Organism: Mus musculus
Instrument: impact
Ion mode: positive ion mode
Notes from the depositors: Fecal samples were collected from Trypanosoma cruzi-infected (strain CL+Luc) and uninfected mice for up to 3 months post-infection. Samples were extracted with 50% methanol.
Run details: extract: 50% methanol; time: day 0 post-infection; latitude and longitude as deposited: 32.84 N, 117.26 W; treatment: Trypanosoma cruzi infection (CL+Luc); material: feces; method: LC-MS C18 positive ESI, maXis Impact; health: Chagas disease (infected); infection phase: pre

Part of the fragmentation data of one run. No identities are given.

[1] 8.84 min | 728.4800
87.0482|2
97.0706|2
99.0851|3
108.0912|3
115.0785|3
117.0611|2
117.0968|10
133.0919|2
157.1136|4
159.1428|1
175.1018|2
175.1368|11
186.1270|5
215.1344|2
233.1772|5
313.2026|2
331.2073|2
389.2148|3
389.2547|2
447.2534|3
447.3003|3
505.2994|4
505.3352|3
563.3589|3
621.3788|4
622.3776|3
679.4168|3
680.4583|2
699.4828|2
699.9868|2
700.4920|2
703.4606|2
703.7896|2
704.1150|2
704.4586|2
728.4813|100

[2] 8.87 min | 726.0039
87.0493|18
99.0864|34
108.0901|17
117.0609|18
117.0956|100
118.0992|23
137.1141|18
157.1252|34
166.1298|16
175.1352|68
215.1518|15
232.1289|13
233.1771|42
291.1825|14
331.2090|14
389.2230|16
389.2526|21
447.2545|25
447.2899|23
448.2635|13
503.3188|16
505.3091|13
563.3488|27
564.3407|13
621.3820|26
679.4278|20
699.4699|26
703.7994|13
704.4601|15
722.5057|30
722.7896|19
723.0000|24
723.4762|13

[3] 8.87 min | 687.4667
89.0638|86
99.0862|47
115.0798|49
117.0953|51
133.0903|100
144.0806|36
157.1261|67
175.1354|49
177.1154|72
233.1766|31
313.2008|39
373.2176|32
377.2132|27
396.2460|30
405.2390|31
421.2418|41
433.2865|29
440.2744|29
449.2801|27
454.2874|32
463.2838|39
477.2998|33
503.3227|30
505.3341|28
563.3672|28
629.4196|58
639.3973|33
640.4059|29
681.4335|28
684.4296|32
685.4575|31
685.7215|34

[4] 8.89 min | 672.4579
89.0656|6
99.0855|6
117.0943|14
133.0904|9
144.0826|5
151.0894|5
157.1247|4
175.1372|12
177.1152|11
393.2115|4
407.2255|6
419.2686|6
447.2971|7
448.2999|4
449.2769|6
505.3353|4
507.3156|4
509.2964|5
521.3267|5
563.3746|6
565.3500|4
579.3733|7
593.3813|4
614.7530|5
615.0836|7
623.3996|5
669.4459|26
669.7713|6
669.9545|13
670.4561|100
670.9576|67

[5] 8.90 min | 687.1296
81.0357|21
87.0493|29
89.0645|28
99.0852|78
101.1024|21
103.0453|20
108.0900|19
115.0792|27
117.0968|100
133.0891|28
144.0791|40
145.0909|17
157.1063|20
175.1391|50
186.1308|27
188.1080|22
221.1371|16
233.1808|38
291.2168|17
313.2004|20
389.2502|30
447.2889|19
460.2916|17
465.2695|16
491.2935|17
534.3472|16
551.3439|17
629.4271|41
629.7610|23
630.0891|26
681.4504|24
685.2136|16
685.4581|39

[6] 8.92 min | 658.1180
87.0511|28
89.0639|60
99.0843|50
103.0451|27
115.0805|55
117.0962|89
133.0909|100
157.1040|34
157.1291|43
166.0914|26
175.1387|58
177.1165|44
233.1776|30
349.1900|45
361.2246|27
367.7292|27
371.2396|25
377.2184|26
389.2545|43
445.2785|30
447.2987|51
449.2770|28
461.2957|27
465.2646|25
490.3115|27
505.3324|60
537.3174|26
565.3492|32
637.4179|34
639.4009|37
651.4189|27
655.0914|40
655.4260|40
655.7708|30
655.9433|26

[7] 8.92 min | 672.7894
87.0494|12
89.0641|8
99.0871|8
115.0805|11
117.0952|27
118.0998|9
133.0903|18
144.0800|8
175.1389|15
177.1176|16
255.1620|6
363.2003|6
389.2531|8
447.2894|9
454.2778|6
505.3348|12
521.3259|6
535.3383|6
563.3740|9
579.3616|5
593.3793|8
614.7561|6
621.4216|8
641.3698|8
651.4458|6
669.4462|30
669.7681|13
669.9511|24
670.4566|100
670.6980|9
670.9589|89
671.1960|6

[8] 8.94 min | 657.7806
87.0500|20
89.0642|29
115.0794|24
117.0958|100
133.0909|74
157.1275|33
175.1350|49
191.1336|18
233.1796|41
313.2006|49
389.2563|37
405.2477|26
421.2509|23
447.2929|36
484.2957|21
505.3304|27
520.3235|19
521.3297|22
535.3505|20
549.3652|18
551.3455|18
563.3743|47
621.4148|23
625.3774|18
653.4081|27
654.7545|24
655.0734|21
655.4363|54

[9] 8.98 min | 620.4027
89.0643|5
99.0860|8
103.0432|4
115.0807|9
117.0943|16
133.0903|5
157.1069|5
175.1363|17
233.1768|4
255.1595|5
313.2004|4
331.2099|6
338.1864|4
363.1559|5
389.2496|7
390.2584|6
433.2712|5
447.2901|13
483.2859|4
483.7891|4
491.3021|4
505.3339|10
512.3117|4
537.2865|7
540.0121|5
563.3817|10
570.3447|4
570.8449|5
595.3339|5
607.3903|4
617.4698|4
620.3976|100

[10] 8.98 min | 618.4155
87.0489|14
99.0850|38
103.0447|15
115.0799|13
117.0969|38
157.1086|18
175.1363|54
202.1027|12
291.2193|11
331.2192|12
363.1648|27
389.2535|44
429.2775|13
433.2884|11
447.3004|34
448.2935|14
454.2724|11
503.3138|15
505.3301|29
537.2963|19
561.3521|12
563.3779|16
564.3762|12
570.3467|15
573.3683|11
595.3218|14
601.0630|18
615.4092|55
615.7417|100
616.0728|56
616.4075|34

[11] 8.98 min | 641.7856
87.0494|52
99.0871|23
115.0791|84
117.0955|100
133.0941|35
144.0807|30
157.1261|28
166.0941|24
175.1347|64
177.1173|33
233.1777|31
313.2010|24
329.1944|25
331.2086|35
375.2312|30
387.2425|40
389.2520|95
433.2787|39
437.2382|30
447.2939|64
449.2798|26
450.2840|24
487.3405|23
491.3115|25
505.3328|44
520.3124|25
549.3463|35
563.3759|34
593.3840|24
615.7349|24
621.4142|30
638.7082|32
639.4020|59
639.6541|40
639.7325|49
639.9089|44

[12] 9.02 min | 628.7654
89.0656|14
99.0856|22
115.0794|22
117.0965|46
133.0911|20
157.1260|18
175.1366|37
177.1156|20
223.0670|56
225.0447|26
233.1776|42
285.0125|28
299.0663|33
313.2036|13
331.2083|18
353.2040|17
355.0706|100
356.0720|36
357.0695|24
359.0305|27
371.1028|31
372.1013|25
389.2522|40
411.2435|15
429.0889|16
429.2837|18
433.2746|15
447.2908|41
505.3350|38
527.3338|18
563.3788|24
567.3309|14
621.4078|22
625.3788|27
626.3990|15
